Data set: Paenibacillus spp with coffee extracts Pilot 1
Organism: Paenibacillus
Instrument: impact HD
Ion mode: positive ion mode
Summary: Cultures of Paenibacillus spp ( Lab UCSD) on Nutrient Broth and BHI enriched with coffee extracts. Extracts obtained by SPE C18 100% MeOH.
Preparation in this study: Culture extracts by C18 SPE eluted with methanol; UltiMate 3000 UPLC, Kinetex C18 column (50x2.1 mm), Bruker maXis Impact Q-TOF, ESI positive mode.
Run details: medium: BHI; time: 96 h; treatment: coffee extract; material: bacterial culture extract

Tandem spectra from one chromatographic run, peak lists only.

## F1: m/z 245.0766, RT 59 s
197.0686 100 | 141.0347 41 | 154.0464 14 | 120.0469 11 | 86.0202 5 | 198.0726 5 | 142.0371 5 | 169.0710 5 |
123.0210 5 | 181.0714 4 | 98.0215 4 | 98.9373 4

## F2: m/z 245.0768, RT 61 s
197.0685 100 | 141.0355 61 | 120.0468 48 | 154.0461 44 | 172.0850 20 | 98.9384 19 | 116.9520 14 | 169.0711 14 |
84.0051 12 | 181.0689 11 | 110.0355 10 | 155.0503 10 | 70.0199 10 | 91.0147 9 | 102.9314 9 | 125.0375 8 |
156.9949 7 | 85.0055 7 | 84.0405 7 | 86.0201 7 | 100.9696 7 | 86.0557 6 | 129.0708 6 | 181.0051 5 |
120.9795 5

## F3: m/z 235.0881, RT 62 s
120.0468 100 | 98.9372 67 | 150.9403 37 | 132.9271 34 | 116.9524 17 | 144.0499 17 | 142.9232 10 | 91.0148 10 |
134.9654 10 | 103.0164 10 | 105.0337 8 | 114.0056 7 | 118.0295 6 | 162.0641 6 | 121.0497 5 | 115.0195 5 |
72.8930 4

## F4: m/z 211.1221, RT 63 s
70.0218 100 | 154.0438 89 | 138.0968 66 | 98.0213 53 | 114.0563 44 | 211.1214 40 | 183.1235 26 | 153.0387 20 |
127.0536 17 | 86.0561 16 | 155.1255 15 | 72.0012 12 | 96.0422 11 | 132.9286 10 | 150.9387 9 | 155.0498 8 |
110.0329 7 | 72.8956 7 | 130.9281 7 | 148.9454 6 | 90.9087 6 | 71.0238 5 | 194.0916 5 | 105.0348 5 |
134.0276 5 | 166.0932 5 | 139.1019 5 | 195.0680 5 | 96.0059 4 | 163.9495 4 | 125.0376 4 | 97.0482 4

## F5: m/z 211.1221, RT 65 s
154.0449 100 | 98.0225 80 | 138.0974 80 | 70.0217 70 | 114.0558 58 | 211.1227 50 | 86.0566 35 | 183.1227 34 |
153.0361 24 | 110.0370 18 | 127.0549 16 | 132.9248 14 | 71.0250 13 | 130.9317 12 | 155.1255 12 | 72.0018 11 |
150.9368 11 | 72.8942 10 | 155.0491 9 | 91.0157 9 | 125.0390 9 | 137.0428 9 | 111.9905 8 | 84.0406 8 |
194.0944 8 | 95.0224 7 | 139.1013 7 | 124.0414 6 | 126.0457 6 | 166.0941 6 | 122.0511 6 | 82.0135 5 |
195.0926 5 | 112.9572 5

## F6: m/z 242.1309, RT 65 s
98.9376 100 | 84.0041 42 | 197.1048 36 | 116.9514 29 | 86.0568 22 | 134.9653 15 | 169.1084 7 | 141.0714 5 |
113.0717 5 | 129.0329 5 | 99.9408 4

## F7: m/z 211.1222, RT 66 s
154.0451 100 | 138.0969 84 | 70.0218 63 | 211.1231 61 | 98.0217 56 | 114.0566 46 | 183.1240 34 | 153.0365 16 |
132.9267 15 | 150.9389 15 | 72.0000 15 | 86.0575 14 | 194.0984 13 | 139.1000 12 | 127.0551 10 | 155.0502 10 |
99.0256 9 | 156.0486 9 | 142.9238 8 | 121.0396 7 | 80.0058 7 | 110.0331 7 | 184.1193 7 | 93.0048 7 |
111.0589 6 | 130.9304 6 | 126.0464 6 | 168.1087 6 | 155.1247 6 | 125.0421 6 | 166.0952 6 | 72.0375 5 |
94.0265 5

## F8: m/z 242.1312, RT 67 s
98.9373 100 | 116.9519 30 | 86.0567 25 | 84.0036 22 | 134.9657 18 | 197.1053 14 | 154.0459 7 | 169.1066 6 |
152.9772 5 | 141.0711 5

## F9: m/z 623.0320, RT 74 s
540.0038 100 | 623.0316 87 | 477.9853 40 | 558.0150 32 | 393.9630 27 | 475.9888 23 | 455.9823 22 | 415.9658 16 |
413.9697 16 | 331.9424 14 | 351.9499 10 | 541.0055 9 | 289.9279 8 | 457.9786 7 | 269.9210 6 | 287.9325 6 |
353.9444 5 | 333.9376 5 | 395.9585 5 | 311.9338 4 | 329.9470 4 | 373.9548 4 | 290.9129 4 | 291.9231 4

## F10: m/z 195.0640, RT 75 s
138.0351 100 | 110.0355 29 | 195.0639 21 | 123.0086 16 | 132.9259 14 | 150.9395 11 | 98.0224 7 | 154.0451 7 |
83.0196 6 | 139.0390 4 | 70.0217 4 | 109.0039 4

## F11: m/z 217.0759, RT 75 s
144.0505 100 | 98.9378 95 | 116.9516 44 | 150.9391 27 | 132.9264 25 | 134.9651 21 | 72.8939 12 | 143.0428 11 |
142.9240 11 | 152.9770 8 | 155.0293 5 | 145.0552 5

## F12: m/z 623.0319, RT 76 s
540.0040 100 | 623.0316 84 | 477.9846 42 | 558.0156 31 | 393.9619 28 | 475.9893 25 | 455.9824 23 | 413.9699 17 |
331.9415 15 | 415.9650 14 | 351.9500 10 | 541.0054 9 | 289.9282 9 | 457.9775 7 | 353.9446 6 | 290.9126 6 |
269.9211 5 | 333.9373 5 | 287.9322 5 | 373.9559 5 | 291.9240 5 | 125.9589 5 | 395.9585 4 | 478.9813 4 |
329.9442 4
